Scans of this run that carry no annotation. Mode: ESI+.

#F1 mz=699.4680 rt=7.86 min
| 345.2417 | 18 |;
| 699.4652 | 1000 |

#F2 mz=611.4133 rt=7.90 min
| 128.9568 | 33 |;
| 554.3373 | 22 |;
| 609.3521 | 25 |;
| 611.4135 | 1000 |

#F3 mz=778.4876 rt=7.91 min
| 133.0860 | 89 |;
| 177.1119 | 44 |;
| 325.2144 | 44 |;
| 775.5174 | 40 |;
| 778.4784 | 1000 |

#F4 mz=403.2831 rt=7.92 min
| 319.1930 | 359 |;
| 403.2818 | 1000 |

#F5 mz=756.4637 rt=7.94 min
| 80.0541 | 39 |;
| 89.0593 | 41 |;
| 166.0904 | 53 |;
| 177.1118 | 48 |;
| 198.8657 | 30 |;
| 216.9251 | 39 |;
| 403.2879 | 40 |;
| 712.4315 | 31 |;
| 712.9457 | 57 |;
| 756.4639 | 1000 |

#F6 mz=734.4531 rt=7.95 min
| 133.0842 | 28 |;
| 144.0780 | 27 |;
| 354.0809 | 25 |;
| 734.4484 | 1000 |

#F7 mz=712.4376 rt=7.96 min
| 89.0592 | 24 |;
| 221.1366 | 23 |;
| 306.2792 | 29 |;
| 709.9433 | 19 |;
| 712.4385 | 1000 |

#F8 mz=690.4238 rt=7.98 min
| 239.1103 | 13 |;
| 403.2813 | 32 |;
| 687.9200 | 24 |;
| 690.4234 | 1000 |

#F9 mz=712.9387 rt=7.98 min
| 89.0618 | 85 |;
| 177.1143 | 32 |;
| 306.2877 | 47 |;
| 712.9406 | 1000 |

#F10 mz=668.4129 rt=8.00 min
| 89.0606 | 19 |;
| 128.9571 | 21 |;
| 133.0853 | 28 |;
| 665.3941 | 13 |;
| 668.4113 | 1000 |

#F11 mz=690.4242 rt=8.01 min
| 89.0591 | 37 |;
| 133.0854 | 38 |;
| 216.9255 | 39 |;
| 690.4249 | 1000 |

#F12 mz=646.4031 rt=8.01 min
| 80.9497 | 19 |;
| 133.0838 | 40 |;
| 177.1095 | 20 |;
| 213.0906 | 22 |;
| 646.3962 | 1000 |

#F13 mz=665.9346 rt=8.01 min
| 128.9527 | 972 |;
| 133.0849 | 752 |;
| 177.1117 | 1000 |;
| 216.9231 | 567 |;
| 233.1879 | 695 |;
| 647.4347 | 716 |

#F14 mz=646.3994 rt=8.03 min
| 89.0592 | 20 |;
| 177.1129 | 11 |;
| 643.3925 | 16 |;
| 644.0185 | 19 |;
| 646.3965 | 1000 |

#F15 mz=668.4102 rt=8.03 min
| 89.0608 | 39 |;
| 668.4116 | 1000 |

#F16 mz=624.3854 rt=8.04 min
| 393.9740 | 21 |;
| 455.9871 | 24 |;
| 475.9939 | 22 |;
| 477.9896 | 42 |;
| 540.0079 | 108 |;
| 558.0172 | 38 |;
| 622.0282 | 1000 |;
| 624.3832 | 65 |

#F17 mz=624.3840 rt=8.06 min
| 393.9716 | 22 |;
| 455.9879 | 20 |;
| 475.9943 | 26 |;
| 477.9901 | 39 |;
| 540.0060 | 108 |;
| 558.0168 | 38 |;
| 622.0286 | 1000 |;
| 624.3832 | 55 |

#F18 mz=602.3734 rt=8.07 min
| 89.0584 | 17 |;
| 128.9550 | 16 |;
| 133.0870 | 36 |;
| 214.0961 | 18 |;
| 581.3528 | 16 |;
| 599.3688 | 17 |;
| 599.4102 | 15 |;
| 599.8649 | 26 |;
| 602.3715 | 1000 |

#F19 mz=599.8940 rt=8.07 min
| 89.0601 | 1000 |;
| 133.0877 | 824 |;
| 177.1115 | 830 |

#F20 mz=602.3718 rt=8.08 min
| 89.0600 | 28 |;
| 216.9248 | 17 |;
| 485.3607 | 25 |;
| 569.3162 | 20 |;
| 599.3781 | 18 |;
| 602.3705 | 1000 |

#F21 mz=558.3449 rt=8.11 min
| 128.9548 | 51 |;
| 131.0902 | 24 |;
| 185.9917 | 30 |;
| 213.0966 | 22 |;
| 556.3411 | 24 |;
| 558.3464 | 1000 |

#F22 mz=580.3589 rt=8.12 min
| 128.9529 | 50 |;
| 580.3572 | 1000 |

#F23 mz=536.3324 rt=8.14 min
| 120.9657 | 70 |;
| 128.9528 | 95 |;
| 164.0089 | 119 |;
| 497.2841 | 98 |;
| 536.3313 | 1000 |

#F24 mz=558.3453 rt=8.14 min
| 133.0834 | 61 |;
| 558.3432 | 1000 |

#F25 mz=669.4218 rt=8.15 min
| 80.9498 | 43 |;
| 149.1350 | 52 |;
| 667.3956 | 87 |;
| 667.9074 | 119 |;
| 669.4190 | 1000 |

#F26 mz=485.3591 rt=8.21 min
| 147.0398 | 60 |;
| 454.3502 | 65 |;
| 482.3648 | 65 |;
| 483.3358 | 58 |;
| 483.3817 | 128 |;
| 485.3611 | 1000 |

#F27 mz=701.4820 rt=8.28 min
| 128.9536 | 5 |;
| 184.0742 | 18 |;
| 309.2798 | 9 |;
| 310.2879 | 7 |;
| 311.2889 | 10 |;
| 701.4816 | 1000 |

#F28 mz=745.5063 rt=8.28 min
| 87.0427 | 31 |;
| 133.0863 | 56 |;
| 355.2661 | 39 |;
| 429.2884 | 32 |;
| 745.5069 | 1000 |

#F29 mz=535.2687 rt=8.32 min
| 164.0085 | 49 |;
| 282.2787 | 83 |;
| 355.0689 | 96 |;
| 436.2342 | 49 |;
| 497.2894 | 51 |;
| 507.2772 | 150 |;
| 508.2783 | 75 |;
| 535.2698 | 1000 |

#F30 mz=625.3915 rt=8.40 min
| 393.9729 | 28 |;
| 413.9761 | 20 |;
| 455.9886 | 26 |;
| 475.9949 | 33 |;
| 477.9891 | 57 |;
| 540.0069 | 123 |;
| 541.0082 | 31 |;
| 558.0159 | 39 |;
| 622.0289 | 1000 |;
| 623.0325 | 256 |;
| 625.3920 | 51 |

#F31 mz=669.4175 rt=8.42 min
| 381.2997 | 38 |;
| 490.3353 | 46 |;
| 667.3863 | 44 |;
| 669.4200 | 1000 |

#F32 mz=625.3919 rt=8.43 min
| 393.9720 | 38 |;
| 413.9760 | 20 |;
| 455.9870 | 29 |;
| 475.9914 | 25 |;
| 477.9911 | 44 |;
| 540.0060 | 140 |;
| 541.0105 | 31 |;
| 558.0160 | 43 |;
| 622.0286 | 1000 |;
| 623.0317 | 254 |;
| 625.3900 | 50 |

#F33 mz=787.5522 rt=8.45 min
| 177.1135 | 27 |;
| 184.0728 | 63 |;
| 357.2808 | 45 |;
| 358.2819 | 52 |;
| 395.2567 | 80 |;
| 397.2684 | 40 |;
| 785.4741 | 34 |;
| 787.5501 | 1000 |

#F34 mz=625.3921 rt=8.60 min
| 393.9715 | 35 |;
| 413.9771 | 25 |;
| 415.9725 | 25 |;
| 455.9891 | 23 |;
| 475.9946 | 35 |;
| 477.9890 | 49 |;
| 540.0063 | 119 |;
| 541.0084 | 25 |;
| 558.0168 | 39 |;
| 622.0286 | 1000 |;
| 623.0318 | 244 |;
| 625.3947 | 56 |

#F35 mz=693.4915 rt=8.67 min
| 690.4289 | 43 |;
| 690.9332 | 35 |;
| 691.4294 | 25 |;
| 691.5101 | 21 |;
| 693.4939 | 1000 |

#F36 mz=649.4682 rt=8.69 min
| 80.9475 | 31 |;
| 128.9531 | 27 |;
| 135.0618 | 26 |;
| 277.2204 | 29 |;
| 646.3975 | 134 |;
| 646.9036 | 163 |;
| 647.3928 | 25 |;
| 647.4550 | 30 |;
| 649.4653 | 1000 |

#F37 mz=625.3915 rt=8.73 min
| 331.9518 | 20 |;
| 393.9715 | 32 |;
| 415.9743 | 22 |;
| 455.9879 | 31 |;
| 475.9951 | 29 |;
| 477.9904 | 65 |;
| 540.0067 | 133 |;
| 541.0082 | 31 |;
| 558.0165 | 47 |;
| 622.0288 | 1000 |;
| 623.0322 | 260 |;
| 625.3911 | 58 |

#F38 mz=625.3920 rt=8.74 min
| 393.9722 | 37 |;
| 413.9775 | 22 |;
| 455.9893 | 27 |;
| 475.9923 | 23 |;
| 477.9886 | 50 |;
| 540.0060 | 121 |;
| 541.0093 | 24 |;
| 558.0168 | 46 |;
| 622.0284 | 1000 |;
| 623.0320 | 253 |;
| 625.3905 | 76 |

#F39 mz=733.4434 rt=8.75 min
| 89.0591 | 64 |;
| 165.0929 | 40 |;
| 177.1136 | 48 |;
| 184.0755 | 43 |;
| 184.8884 | 55 |;
| 277.2150 | 43 |;
| 414.2916 | 44 |;
| 733.4419 | 1000 |

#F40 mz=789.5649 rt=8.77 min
| 124.0796 | 6 |;
| 184.0732 | 15 |;
| 337.2701 | 7 |;
| 357.2848 | 6 |;
| 358.2907 | 14 |;
| 359.2867 | 7 |;
| 397.2698 | 36 |;
| 398.2788 | 8 |;
| 407.2053 | 7 |;
| 415.2822 | 38 |;
| 416.2888 | 12 |;
| 711.9292 | 9 |;
| 789.5635 | 1000 |

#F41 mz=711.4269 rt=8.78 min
| 233.1901 | 39 |;
| 407.2005 | 34 |;
| 708.9705 | 24 |;
| 711.4289 | 1000 |

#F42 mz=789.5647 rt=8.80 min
| 133.0850 | 13 |;
| 175.1327 | 11 |;
| 184.0742 | 27 |;
| 337.2761 | 9 |;
| 357.2794 | 8 |;
| 358.2875 | 11 |;
| 359.2892 | 7 |;
| 397.2745 | 43 |;
| 398.2761 | 19 |;
| 415.2840 | 35 |;
| 416.2873 | 13 |;
| 787.5520 | 6 |;
| 789.5634 | 1000 |

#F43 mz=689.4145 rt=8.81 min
| 149.0951 | 13 |;
| 165.0924 | 12 |;
| 233.1919 | 25 |;
| 277.2188 | 26 |;
| 311.1846 | 20 |;
| 333.6970 | 13 |;
| 355.2099 | 10 |;
| 377.2220 | 15 |;
| 407.1991 | 9 |;
| 633.1555 | 25 |;
| 686.4412 | 23 |;
| 686.9637 | 12 |;
| 687.4404 | 24 |;
| 689.4166 | 1000 |

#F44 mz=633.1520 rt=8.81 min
| 223.0644 | 57 |;
| 224.0636 | 56 |;
| 267.0013 | 24 |;
| 268.9973 | 31 |;
| 281.0523 | 20 |;
| 282.0526 | 28 |;
| 283.0511 | 40 |;
| 286.9994 | 23 |;
| 299.0672 | 22 |;
| 343.0143 | 30 |;
| 344.0127 | 29 |;
| 355.0672 | 42 |;
| 356.0721 | 49 |;
| 357.0680 | 138 |;
| 358.0659 | 47 |;
| 373.1021 | 30 |;
| 431.0852 | 22 |;
| 633.1492 | 1000 |

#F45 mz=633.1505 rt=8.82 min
| 73.0477 | 48 |;
| 207.0316 | 40 |;
| 223.0646 | 64 |;
| 224.0629 | 58 |;
| 225.0613 | 76 |;
| 267.0002 | 42 |;
| 268.9990 | 47 |;
| 281.0457 | 46 |;
| 283.0472 | 38 |;
| 343.0207 | 35 |;
| 355.0710 | 93 |;
| 356.0770 | 62 |;
| 357.0695 | 172 |;
| 358.0673 | 63 |;
| 371.1032 | 32 |;
| 373.1021 | 39 |;
| 630.3704 | 34 |;
| 633.1509 | 1000 |

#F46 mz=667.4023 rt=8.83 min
| 121.0662 | 13 |;
| 135.1180 | 10 |;
| 147.0810 | 15 |;
| 165.0932 | 9 |;
| 177.1210 | 9 |;
| 184.8887 | 14 |;
| 233.1884 | 52 |;
| 277.2180 | 14 |;
| 333.1973 | 17 |;
| 371.3725 | 11 |;
| 524.5060 | 15 |;
| 664.4440 | 21 |;
| 665.4178 | 10 |;
| 667.4035 | 1000 |

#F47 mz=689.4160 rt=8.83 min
| 281.2504 | 64 |;
| 633.1390 | 55 |;
| 645.3857 | 58 |;
| 689.4128 | 1000 |

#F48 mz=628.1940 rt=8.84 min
| 149.0425 | 66 |;
| 223.0646 | 249 |;
| 225.0500 | 53 |;
| 267.0006 | 179 |;
| 268.0024 | 86 |;
| 281.0538 | 150 |;
| 285.0114 | 139 |;
| 297.0786 | 50 |;
| 299.0628 | 97 |;
| 341.0168 | 74 |;
| 355.0695 | 607 |;
| 356.0721 | 127 |;
| 357.0695 | 52 |;
| 358.0679 | 50 |;
| 359.0299 | 87 |;
| 371.1027 | 106 |;
| 625.3904 | 1000 |;
| 626.3983 | 340 |

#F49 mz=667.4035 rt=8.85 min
| 133.0861 | 23 |;
| 277.2195 | 39 |;
| 289.1711 | 34 |;
| 371.3621 | 25 |;
| 524.5024 | 40 |;
| 665.4197 | 28 |;
| 667.4054 | 1000 |

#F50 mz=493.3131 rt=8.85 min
| 184.8896 | 34 |;
| 208.0417 | 72 |;
| 472.3232 | 147 |;
| 473.3304 | 80 |;
| 493.3149 | 1000 |

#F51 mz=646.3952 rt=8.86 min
| 121.0662 | 30 |;
| 147.0776 | 30 |;
| 233.1928 | 26 |;
| 277.2158 | 26 |;
| 451.2334 | 23 |;
| 643.4287 | 35 |;
| 646.3928 | 1000 |

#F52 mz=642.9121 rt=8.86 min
| 128.9530 | 497 |;
| 184.8887 | 1000 |;
| 199.0963 | 467 |;
| 233.1938 | 915 |;
| 277.2152 | 945 |;
| 289.1662 | 624 |;
| 311.1844 | 582 |;
| 495.2588 | 558 |;
| 553.2610 | 461 |;
| 631.0837 | 667 |;
| 640.4208 | 685 |;
| 640.8997 | 479 |

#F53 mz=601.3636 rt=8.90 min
| 121.0646 | 9 |;
| 131.0687 | 11 |;
| 147.0807 | 7 |;
| 165.0930 | 7 |;
| 233.1928 | 31 |;
| 311.1846 | 8 |;
| 396.2148 | 7 |;
| 407.2097 | 11 |;
| 598.4523 | 9 |;
| 599.4510 | 10 |;
| 601.3644 | 1000 |

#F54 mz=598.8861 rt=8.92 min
| 121.0652 | 445 |;
| 165.0872 | 357 |;
| 233.1872 | 1000 |;
| 242.8471 | 846 |;
| 277.2167 | 767 |;
| 311.1834 | 463 |

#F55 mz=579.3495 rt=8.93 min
| 96.0922 | 8 |;
| 121.0671 | 20 |;
| 133.0875 | 9 |;
| 165.0899 | 11 |;
| 184.8907 | 10 |;
| 209.1187 | 9 |;
| 233.1922 | 16 |;
| 271.1512 | 8 |;
| 323.1841 | 9 |;
| 374.7047 | 10 |;
| 523.2787 | 11 |;
| 579.3503 | 1000 |

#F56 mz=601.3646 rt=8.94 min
| 184.8851 | 35 |;
| 277.2162 | 37 |;
| 601.3641 | 1000 |

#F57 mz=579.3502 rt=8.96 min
| 93.0702 | 25 |;
| 184.8902 | 17 |;
| 233.1922 | 31 |;
| 277.2161 | 17 |;
| 579.3510 | 1000 |

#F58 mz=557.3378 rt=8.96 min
| 89.0595 | 12 |;
| 184.8874 | 25 |;
| 223.0680 | 12 |;
| 233.1909 | 19 |;
| 242.8458 | 16 |;
| 346.7880 | 13 |;
| 509.2375 | 12 |;
| 557.3378 | 1000 |

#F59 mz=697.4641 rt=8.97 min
| 184.8897 | 23 |;
| 697.4662 | 1000 |

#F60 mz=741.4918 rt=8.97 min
| 306.2825 | 86 |;
| 308.3005 | 48 |;
| 741.4904 | 1000 |

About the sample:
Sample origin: Homo sapiens
MS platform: maXis
Preparation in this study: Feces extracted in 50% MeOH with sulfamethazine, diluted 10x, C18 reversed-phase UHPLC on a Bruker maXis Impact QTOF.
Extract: 50% methanol
Treatment: with buffer
Clinical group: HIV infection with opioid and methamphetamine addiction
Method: C18 RP-UHPLC, Bruker maXis Impact
Material: feces
Dataset: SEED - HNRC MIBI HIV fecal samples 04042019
